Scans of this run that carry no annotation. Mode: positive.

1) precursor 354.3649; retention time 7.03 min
moz = { 71.0523,88.0443,97.0716,102.0634,116.0801,130.0975,135.0932,144.1169,158.1295,284.2831,285.2867,352.2850,352.3516,354.3648 };
h = { 0.01,0.01,0.01,0.01,0.01,0.02,0.01,0.01,0.02,0.46,0.08,0.01,0.01,1.00 };

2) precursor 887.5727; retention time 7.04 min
moz = { 459.2157,460.2150,473.2292,474.2289,487.2417,515.2415,516.2452,547.2688,548.2675,575.2639,576.2678,577.2701,578.2792,591.2675,593.2759,594.2808,609.2720,825.5276,826.5469,827.5499,828.5580,869.5598,870.5603,871.5758,884.6251,885.5574,885.7124,887.5711 };
h = { 0.03,0.01,0.07,0.01,0.03,0.23,0.09,0.06,0.02,0.76,0.29,0.06,0.02,0.01,0.03,0.02,0.02,0.03,0.03,0.04,0.02,0.06,0.05,0.01,0.02,1.00,0.03,0.68 };

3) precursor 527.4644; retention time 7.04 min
moz = { 81.0394,83.0548,93.0402,95.0575,97.0725,107.0572,109.0733,111.0903,121.0751,123.0908,135.0923,137.1097,139.0879,149.1097,153.1068,163.1280,167.1225,177.1458,181.1404,219.1941,220.1973,237.2061,238.2115,255.2163,473.4326,491.4409,524.4410,525.4052 };
h = { 0.20,0.21,0.18,0.28,0.14,0.12,0.20,0.13,0.38,0.31,0.44,0.16,0.12,0.46,0.17,0.27,0.14,0.13,0.13,0.59,0.14,1.00,0.15,0.14,0.14,0.16,0.12,0.12 };

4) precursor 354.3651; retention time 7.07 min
moz = { 88.0456,102.0635,116.0813,158.1331,186.1643,284.2826,285.2871,286.2879,312.3281,354.3650 };
h = { 0.02,0.02,0.01,0.01,0.01,0.40,0.08,0.01,0.01,1.00 };

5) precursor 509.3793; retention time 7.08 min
moz = { 95.0555,107.0591,109.0740,121.0777,135.0929,149.1117,163.1256,165.0702,256.2507,283.2501,311.2838,406.3048,423.0829,424.3161,449.3504,450.3574,464.4824,467.1104,468.1095,469.3639,470.3740,475.4480,506.3831,506.4435,507.2386,507.3389,507.4655,509.3779 };
h = { 0.02,0.03,0.02,0.02,0.03,0.03,0.02,0.02,0.12,0.05,0.02,0.08,0.03,0.02,0.06,0.05,0.03,0.03,0.02,0.11,0.03,0.02,0.02,0.02,0.02,0.02,0.03,1.00 };

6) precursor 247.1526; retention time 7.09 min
moz = { 83.0309,107.0313,124.0618,125.0671,148.0639,165.0935 };
h = { 0.05,0.08,1.00,0.04,0.26,0.10 };

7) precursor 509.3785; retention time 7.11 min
moz = { 95.0567,107.0570,109.0730,135.0924,147.0948,149.1091,256.2512,283.2517,311.2809,350.3318,368.3102,406.3031,407.3071,423.0843,446.3939,449.2678,449.3574,450.3630,467.1046,506.3368,506.3745,506.4626,507.3435,507.3877,507.4571,509.3784 };
h = { 0.02,0.02,0.02,0.02,0.02,0.02,0.09,0.07,0.01,0.01,0.02,0.06,0.01,0.02,0.01,0.01,0.08,0.04,0.02,0.02,0.01,0.14,0.03,0.03,0.04,1.00 };

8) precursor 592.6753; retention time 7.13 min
moz = { 95.0554,105.0423,109.0725,123.0170,135.0901,161.1094,219.1194,284.3206,311.2856,313.2625,317.1966,340.3811,435.3195,471.3911,533.2540,576.4658,589.4348,589.5638,590.4725,592.6748 };
h = { 0.01,0.01,0.01,0.01,0.01,0.01,0.01,0.01,0.01,0.01,0.01,0.01,0.01,0.01,0.01,0.01,0.02,0.01,0.04,1.00 };

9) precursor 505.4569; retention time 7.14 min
moz = { 95.0575,96.0596,107.0586,149.1115,189.0733,335.1759,459.4062,484.4969,502.4490,503.3195,503.3689,503.4386,505.4559 };
h = { 0.02,0.01,0.01,0.01,0.01,0.01,0.01,0.01,0.01,0.01,0.02,0.16,1.00 };

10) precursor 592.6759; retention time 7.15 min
moz = { 119.0617,149.1120,159.0960,283.2497,311.2833,312.3132,340.3879,361.2561,412.3607,487.3771,533.2546,573.4453,589.4247,590.4072,590.4731,590.5516,592.6738 };
h = { 0.01,0.01,0.01,0.01,0.01,0.01,0.01,0.01,0.01,0.01,0.01,0.01,0.02,0.01,0.05,0.01,1.00 };

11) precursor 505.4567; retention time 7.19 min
moz = { 95.0570,107.0577,121.0754,184.0568,237.0993,249.1289,467.3422,485.4857,502.4370,503.3516,503.4400,503.5048,505.4562 };
h = { 0.01,0.01,0.01,0.01,0.01,0.01,0.01,0.01,0.02,0.02,0.23,0.02,1.00 };

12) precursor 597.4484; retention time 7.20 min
moz = { 121.0751,133.0788,190.0412,201.1455,270.1109,271.1136,272.1254,311.2847,312.3160,317.1953,411.3545,443.3476,444.3560,469.3575,470.3699,487.3727,488.3838,554.4318,593.6763,594.4655,594.6034,594.6813,595.2758,595.3954,595.4564,595.5957,595.6790,597.4482 };
h = { 0.01,0.01,0.01,0.01,0.01,0.01,0.01,0.01,0.01,0.01,0.01,0.02,0.02,0.02,0.01,0.06,0.01,0.01,0.03,0.02,0.01,0.10,0.01,0.01,0.02,0.01,0.02,1.00 };

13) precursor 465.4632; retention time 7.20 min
moz = { 79.0222,81.0393,83.0527,95.0563,97.0723,109.0732,111.0893,121.0747,122.0785,123.0926,135.0918,165.0688,175.1236,177.0693,219.1935,226.1667,227.1691,236.1489,254.1568,299.0502,422.4263,428.3719,436.4098,437.4122,446.3952,447.3973,463.3020,463.3600 };
h = { 0.15,0.24,0.19,1.00,0.28,0.61,0.22,0.29,0.17,0.33,0.46,0.18,0.17,0.25,0.26,0.45,0.20,0.41,0.28,0.17,0.33,0.19,0.96,0.26,0.65,0.18,0.25,0.18 };

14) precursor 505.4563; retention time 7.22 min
moz = { 95.0591,124.0982,173.1077,335.1826,410.3423,484.4837,485.4872,502.3478,502.4302,503.3620,503.4403,505.4561 };
h = { 0.01,0.01,0.01,0.01,0.01,0.01,0.01,0.01,0.03,0.01,0.31,1.00 };

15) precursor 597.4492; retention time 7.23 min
moz = { 135.0960,137.0704,177.0705,203.0478,283.2545,311.2844,312.3145,317.2027,411.3496,443.3424,469.3575,487.3707,488.3724,489.3782,497.2780,554.4249,593.6721,594.2795,594.4587,594.5890,594.6812,595.3348,595.3874,595.4263,595.4681,595.6726,597.4471 };
h = { 0.01,0.01,0.01,0.01,0.02,0.01,0.02,0.01,0.02,0.02,0.02,0.03,0.02,0.01,0.03,0.04,0.03,0.02,0.03,0.02,0.18,0.01,0.02,0.02,0.02,0.01,1.00 };

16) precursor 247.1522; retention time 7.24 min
moz = { 107.0326,124.0619,125.0659,148.0649,149.0679,165.0926,189.0955,228.2119 };
h = { 0.11,1.00,0.05,0.13,0.03,0.09,0.03,0.03 };

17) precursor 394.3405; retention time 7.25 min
moz = { 134.0728,135.0756,145.0791,159.0956,322.2445,323.2517,324.2542,394.3402 };
h = { 0.17,0.02,0.01,0.01,0.03,0.04,0.01,1.00 };

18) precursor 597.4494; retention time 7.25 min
moz = { 69.0347,107.0582,109.0747,183.0436,283.2582,311.2856,312.3142,317.1982,411.3572,412.3623,443.3415,469.3634,487.3740,488.3722,497.2802,498.2883,554.4306,576.5316,579.4019,593.6758,594.2831,594.4684,594.6829,595.3157,595.3920,595.4437,595.6803,597.4481 };
h = { 0.01,0.02,0.02,0.02,0.03,0.03,0.02,0.03,0.05,0.03,0.02,0.02,0.06,0.03,0.08,0.02,0.01,0.01,0.02,0.05,0.04,0.03,0.22,0.02,0.02,0.04,0.05,1.00 };

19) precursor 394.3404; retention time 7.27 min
moz = { 81.0402,95.0571,109.0741,134.0719,135.0771,145.0806,147.0961,159.0953,210.1088,268.1721,322.2417,323.2486,324.2489,355.2446,394.3401 };
h = { 0.01,0.01,0.01,0.19,0.02,0.01,0.01,0.01,0.01,0.01,0.04,0.03,0.01,0.01,1.00 };

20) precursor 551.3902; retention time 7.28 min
moz = { 79.0219,121.0783,123.0569,142.0696,181.0650,240.0799,282.2638,285.0588,296.3215,409.3583,410.3516,435.3371,436.3390,441.2119,486.4584,491.3665,492.3731,493.3815,497.2784,498.2769,513.4185,548.4280,549.3587,549.4408,551.3894 };
h = { 0.01,0.01,0.01,0.01,0.01,0.01,0.01,0.01,0.03,0.01,0.01,0.06,0.01,0.03,0.02,0.13,0.04,0.01,0.10,0.02,0.01,0.03,0.02,0.02,1.00 };

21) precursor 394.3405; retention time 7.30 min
moz = { 81.0387,95.0570,109.0739,134.0723,135.0761,145.0794,210.1119,253.1463,268.1699,269.1718,322.2436,323.2498,324.2549,394.3402 };
h = { 0.01,0.01,0.01,0.15,0.02,0.01,0.01,0.01,0.02,0.01,0.03,0.03,0.01,1.00 };

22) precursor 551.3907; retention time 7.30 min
moz = { 83.0565,95.0559,97.0730,135.0922,149.1081,165.0688,179.0836,181.0673,184.0541,223.0461,296.3190,298.3385,310.2994,311.1361,409.3716,435.3370,436.3394,441.2131,491.3683,492.3761,497.2768,498.2811,519.4464,548.4410,548.5216,549.3635,549.4438,551.3899 };
h = { 0.01,0.01,0.02,0.01,0.01,0.01,0.01,0.01,0.01,0.01,0.04,0.01,0.01,0.01,0.01,0.07,0.02,0.02,0.10,0.03,0.12,0.03,0.01,0.03,0.01,0.02,0.04,1.00 };

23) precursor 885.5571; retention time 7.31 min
moz = { 411.3615,437.1870,459.2105,515.2426,533.2487,547.2628,548.2756,575.2653,576.2664,577.2735,591.2534,592.2690,593.2724,594.2748,607.2552,608.2556,609.2637,610.2772,722.6282,825.5306,826.5311,827.5520,828.5617,869.5535,882.6347,883.6321,883.7159,885.5559 };
h = { 0.01,0.03,0.01,0.02,0.01,0.03,0.01,0.16,0.07,0.01,0.01,0.01,0.03,0.01,0.02,0.01,0.02,0.01,0.01,0.03,0.02,0.04,0.02,0.01,0.01,0.01,0.01,1.00 };

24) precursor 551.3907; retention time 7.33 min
moz = { 97.0729,125.0354,137.1080,151.1274,181.0644,191.1629,209.0631,221.0982,296.3197,298.3380,313.1659,355.0625,379.1549,409.3627,435.3381,436.3387,491.3619,492.3701,548.4254,548.5099,549.2906,549.3433,549.3796,549.4315,551.3892 };
h = { 0.03,0.02,0.03,0.02,0.02,0.02,0.02,0.02,0.07,0.03,0.05,0.03,0.02,0.05,0.10,0.04,0.08,0.03,0.02,0.03,0.03,0.05,0.05,0.06,1.00 };

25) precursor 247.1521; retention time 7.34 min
moz = { 83.0286,107.0310,124.0617,125.0634,148.0626,165.0927 };
h = { 0.04,0.12,1.00,0.05,0.22,0.11 };

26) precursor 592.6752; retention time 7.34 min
moz = { 109.0752,123.0910,131.0591,183.1187,265.1762,312.3157,485.3598,533.2529,545.3628,589.3466,589.4483,589.4921,590.3584,590.4406,590.4852,590.5491,592.6758 };
h = { 0.01,0.01,0.01,0.01,0.01,0.02,0.01,0.01,0.01,0.03,0.01,0.01,0.02,0.02,0.02,0.01,1.00 };

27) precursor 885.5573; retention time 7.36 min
moz = { 437.1867,438.1861,459.2122,487.2439,515.2450,516.2476,533.2527,547.2671,548.2739,575.2610,576.2647,577.2755,592.2773,593.2740,594.2817,607.2551,609.2644,722.6268,825.5409,826.5508,827.5494,828.5505,869.5641,882.4673,882.6142,883.6095,883.6782,885.5577 };
h = { 0.08,0.01,0.02,0.01,0.03,0.01,0.01,0.06,0.02,0.15,0.07,0.01,0.02,0.04,0.02,0.03,0.02,0.01,0.02,0.01,0.05,0.01,0.01,0.01,0.01,0.03,0.02,1.00 };

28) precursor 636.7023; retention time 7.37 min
moz = { 135.0936,178.0708,197.0614,237.0919,296.3241,320.2870,324.3544,325.3560,328.3535,341.2030,347.2083,352.3848,353.3873,354.3883,356.3834,357.3891,380.4186,381.4203,423.3600,618.6877,619.6893,633.4713,633.5975,634.4243,634.4812,634.6860,634.7286,636.7014 };
h = { 0.01,0.01,0.01,0.01,0.01,0.01,0.18,0.05,0.01,0.01,0.01,0.17,0.04,0.01,0.02,0.01,0.02,0.01,0.01,0.06,0.03,0.04,0.01,0.01,0.03,0.01,0.01,1.00 };

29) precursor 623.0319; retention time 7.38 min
moz = { 125.9664,180.0811,269.9240,289.9316,290.9162,291.9271,329.9493,331.9445,351.9514,353.9479,391.9673,393.9635,413.9702,415.9665,455.9839,457.9772,475.9913,477.9846,478.9843,540.0031,541.0074,558.0156,559.0159,620.7062,621.4502,623.0312 };
h = { 0.05,0.03,0.05,0.05,0.04,0.04,0.04,0.12,0.09,0.04,0.04,0.19,0.14,0.12,0.15,0.05,0.21,0.32,0.04,0.92,0.10,0.27,0.04,0.18,0.05,1.00 };

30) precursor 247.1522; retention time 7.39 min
moz = { 83.0298,107.0325,124.0612,125.0639,148.0635,149.0677,165.0904,228.2198 };
h = { 0.04,0.04,1.00,0.07,0.23,0.04,0.12,0.03 };

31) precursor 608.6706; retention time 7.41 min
moz = { 282.3019,296.3205,297.3236,300.3138,301.3187,317.1978,324.3527,338.3682,339.3719,352.3857,353.3874,354.3927,356.3826,357.3835,433.3023,590.6613,591.6646,592.6584,605.4161,605.4678,606.4274,606.4775,606.6542,608.6709 };
h = { 0.01,0.24,0.06,0.02,0.01,0.01,0.01,0.01,0.01,0.22,0.05,0.01,0.03,0.01,0.01,0.06,0.03,0.01,0.01,0.01,0.01,0.01,0.01,1.00 };

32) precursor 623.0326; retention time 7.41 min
moz = { 289.9310,331.9439,351.9519,373.9550,393.9629,413.9713,415.9669,455.9832,457.9799,475.9900,477.9850,540.0037,541.0071,558.0142,620.7059,621.4487,623.0317 };
h = { 0.05,0.10,0.07,0.05,0.20,0.11,0.13,0.15,0.06,0.17,0.33,0.84,0.10,0.25,0.23,0.09,1.00 };

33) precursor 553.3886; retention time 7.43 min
moz = { 83.0549,95.0579,109.0756,135.0939,137.0350,149.0738,153.0318,184.0541,262.2409,263.1847,280.2512,296.3255,313.1697,314.1722,411.3568,550.6259,551.2700,551.3658,551.4340,551.6295,553.3867 };
h = { 0.07,0.05,0.05,0.05,0.04,0.04,0.06,0.04,0.14,0.06,0.06,0.06,0.88,0.21,0.06,1.00,0.06,0.10,0.09,0.51,0.38 };

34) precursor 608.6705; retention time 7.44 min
moz = { 173.1122,282.3070,296.3202,297.3240,298.3248,300.3152,317.2006,324.3528,338.3719,349.2271,352.3860,353.3896,354.3929,356.3800,357.3851,433.3026,590.6602,591.6656,592.6650,605.4355,605.4771,606.4813,606.6533,606.6915,608.6705 };
h = { 0.01,0.01,0.23,0.05,0.01,0.03,0.01,0.01,0.02,0.01,0.20,0.05,0.01,0.02,0.01,0.01,0.07,0.03,0.01,0.01,0.01,0.01,0.01,0.01,1.00 };

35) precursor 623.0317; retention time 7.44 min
moz = { 125.9672,269.9244,287.9348,289.9319,290.9165,331.9445,333.9398,351.9509,353.9473,373.9553,393.9654,413.9715,415.9671,455.9835,457.9772,475.9897,477.9847,478.9832,540.0037,541.0068,558.0156,620.7076,621.4503,623.0313 };
h = { 0.04,0.05,0.04,0.07,0.04,0.10,0.04,0.06,0.04,0.04,0.19,0.13,0.12,0.18,0.06,0.19,0.38,0.05,0.92,0.10,0.30,0.23,0.08,1.00 };

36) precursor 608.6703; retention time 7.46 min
moz = { 282.3033,296.3201,297.3237,300.3147,301.3192,317.1981,324.3536,338.3700,352.3857,353.3892,354.3931,356.3823,357.3847,433.3033,590.6595,591.6618,592.6674,605.4247,605.4850,606.4512,606.6550,608.6706 };
h = { 0.01,0.23,0.05,0.03,0.01,0.01,0.01,0.02,0.21,0.05,0.01,0.02,0.01,0.01,0.07,0.03,0.01,0.01,0.01,0.01,0.01,1.00 };

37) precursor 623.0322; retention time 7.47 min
moz = { 125.9650,180.0811,289.9310,329.9493,331.9462,351.9505,353.9460,393.9634,413.9713,415.9649,455.9836,457.9805,475.9897,477.9857,478.9836,540.0045,541.0060,558.0148,620.7072,621.4522,623.0319 };
h = { 0.04,0.04,0.07,0.04,0.10,0.06,0.04,0.17,0.11,0.14,0.15,0.04,0.18,0.28,0.04,0.81,0.08,0.23,0.23,0.07,1.00 };

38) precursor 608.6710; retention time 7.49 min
moz = { 282.3036,296.3210,297.3234,300.3160,301.3204,317.1968,324.3536,338.3695,352.3859,353.3891,354.3933,356.3790,357.3823,590.6604,591.6627,592.6682,605.4694,606.4799,606.6580,608.6703 };
h = { 0.01,0.22,0.05,0.02,0.01,0.01,0.01,0.01,0.22,0.06,0.01,0.02,0.01,0.07,0.03,0.01,0.01,0.01,0.01,1.00 };

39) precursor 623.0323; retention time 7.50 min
moz = { 289.9325,291.9253,331.9452,351.9525,353.9459,393.9634,395.9602,413.9699,415.9669,455.9825,457.9762,475.9887,477.9859,478.9861,540.0042,541.0059,558.0143,620.7064,621.4450,623.0323 };
h = { 0.06,0.04,0.11,0.07,0.04,0.18,0.04,0.12,0.12,0.16,0.05,0.18,0.33,0.05,0.75,0.09,0.26,0.26,0.04,1.00 };

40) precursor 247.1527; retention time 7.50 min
moz = { 83.0292,107.0333,124.0618,125.0618,148.0643,165.0921,190.0782,206.1209,228.2164,245.1962 };
h = { 0.06,0.10,1.00,0.06,0.14,0.11,0.03,0.02,0.02,0.03 };

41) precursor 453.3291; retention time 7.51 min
moz = { 97.0721,109.0735,111.0891,123.0945,133.0756,149.1080,163.1237,187.0174,188.0204,205.0306,223.0781,267.1081,307.1431,408.4164,432.3805,433.3795,450.4002,451.2642,451.3943,453.3307 };
h = { 0.03,0.05,0.05,0.05,0.03,0.03,0.04,1.00,0.13,0.08,0.03,0.04,0.03,0.04,0.04,0.03,0.10,0.04,0.08,0.18 };

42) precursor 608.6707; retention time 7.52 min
moz = { 109.0728,282.3045,296.3200,297.3231,300.3147,324.3550,338.3704,352.3852,353.3897,354.3931,356.3827,357.3870,590.6588,591.6632,592.6660,605.4664,606.4745,606.6556,608.6701 };
h = { 0.01,0.01,0.23,0.06,0.02,0.02,0.02,0.21,0.06,0.01,0.02,0.01,0.07,0.04,0.01,0.01,0.01,0.01,1.00 };

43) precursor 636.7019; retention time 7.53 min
moz = { 81.0377,153.0270,203.1600,293.1628,310.3330,324.3534,325.3615,328.3428,338.3670,349.2176,350.3318,352.3853,353.3899,354.3969,356.3793,380.4120,384.2440,451.3521,575.4456,618.6930,619.6866,620.6905,633.4589,633.5076,633.5829,634.5160,634.7263,636.7025 };
h = { 0.01,0.01,0.01,0.01,0.01,0.16,0.02,0.01,0.01,0.01,0.01,0.14,0.05,0.01,0.02,0.02,0.01,0.01,0.01,0.04,0.02,0.01,0.04,0.03,0.02,0.03,0.01,1.00 };

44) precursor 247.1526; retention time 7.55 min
moz = { 107.0330,124.0618,125.0625,148.0639,165.0927,207.1250 };
h = { 0.04,1.00,0.11,0.16,0.09,0.03 };

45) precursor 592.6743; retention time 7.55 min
moz = { 95.0563,109.0751,135.0550,135.0931,137.1091,193.0659,199.0910,229.1468,283.2523,284.3225,310.2975,311.2835,333.1907,338.3326,340.3847,435.3359,533.2507,533.4151,561.4631,589.4789,589.5546,590.4418,590.4869,590.5769,592.6758 };
h = { 0.01,0.01,0.01,0.01,0.01,0.01,0.01,0.01,0.01,0.01,0.01,0.01,0.01,0.01,0.01,0.01,0.01,0.01,0.01,0.02,0.01,0.01,0.02,0.01,1.00 };

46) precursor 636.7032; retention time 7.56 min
moz = { 107.0569,109.0744,121.0763,226.1280,280.2502,296.3181,310.3355,324.3521,325.3553,328.3488,338.3748,349.2225,352.3842,353.3896,356.3747,380.4177,451.3496,618.5893,618.6967,619.6893,620.7003,633.4366,633.4862,633.6053,634.4524,634.4891,634.7145,636.7014 };
h = { 0.02,0.01,0.02,0.01,0.01,0.01,0.01,0.13,0.03,0.02,0.01,0.01,0.16,0.04,0.02,0.02,0.02,0.01,0.05,0.02,0.01,0.02,0.03,0.01,0.01,0.03,0.01,1.00 };

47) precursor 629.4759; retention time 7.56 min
moz = { 95.0582,151.0894,191.1628,221.0959,225.0307,299.0465,313.2643,316.2140,317.1994,318.2043,319.2151,331.2167,355.0744,358.3008,359.0196,371.2176,372.2070,373.2248,409.3572,411.3710,433.2991,569.4295,626.4272,626.4808,627.4544,627.4956,627.5353,629.4755 };
h = { 0.02,0.01,0.02,0.03,0.03,0.02,0.05,0.02,0.12,0.03,0.05,0.05,0.02,0.02,0.02,0.02,0.03,0.07,0.02,0.02,0.02,0.02,0.02,0.03,0.04,0.10,0.06,1.00 };

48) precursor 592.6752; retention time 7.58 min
moz = { 95.0566,97.0722,107.0575,109.0750,111.0922,197.0601,235.1134,340.3835,435.3349,451.3735,490.4545,533.2441,533.3765,572.4603,589.4324,589.4833,589.5538,590.3912,590.4818,590.5637,590.6670,592.6758 };
h = { 0.01,0.01,0.01,0.01,0.01,0.01,0.01,0.01,0.01,0.01,0.01,0.01,0.01,0.01,0.02,0.02,0.01,0.01,0.02,0.01,0.01,1.00 };

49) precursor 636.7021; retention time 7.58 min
moz = { 95.0567,109.0390,181.1012,223.0792,279.1100,280.2523,283.2540,296.3211,310.3352,322.2269,324.3550,325.3599,328.3467,329.3539,352.3860,353.3931,356.3797,361.3137,380.4155,411.3621,618.6875,619.6901,633.4598,633.5006,634.4682,634.5161,634.7289,636.7030 };
h = { 0.02,0.01,0.01,0.02,0.01,0.01,0.01,0.01,0.01,0.01,0.10,0.02,0.02,0.01,0.16,0.04,0.01,0.01,0.01,0.01,0.07,0.02,0.03,0.03,0.03,0.03,0.01,1.00 };

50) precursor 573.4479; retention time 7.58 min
moz = { 154.1089,237.0959,317.1983,318.2022,411.3608,412.3579,515.4075,554.5189,555.4521,556.5439,570.4905,570.5699,571.3805,571.4362,571.5178,573.4474 };
h = { 0.03,0.03,0.70,0.21,0.10,0.03,0.03,0.03,0.04,0.03,0.05,0.05,0.04,0.30,0.06,1.00 };

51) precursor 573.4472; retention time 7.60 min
moz = { 109.0729,123.0154,135.0940,179.0498,195.0833,317.1983,318.2006,319.2047,411.3595,570.4818,570.5614,571.3727,571.4302,573.4482 };
h = { 0.03,0.03,0.03,0.03,0.04,0.65,0.09,0.03,0.06,0.03,0.04,0.02,0.22,1.00 };

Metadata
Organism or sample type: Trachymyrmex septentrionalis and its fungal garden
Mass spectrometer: impact HD
This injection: material: fungus garden; latitude and longitude as deposited: 34.59 N, 78.45 W; extract: dichloromethane:methanol 2:1
Project: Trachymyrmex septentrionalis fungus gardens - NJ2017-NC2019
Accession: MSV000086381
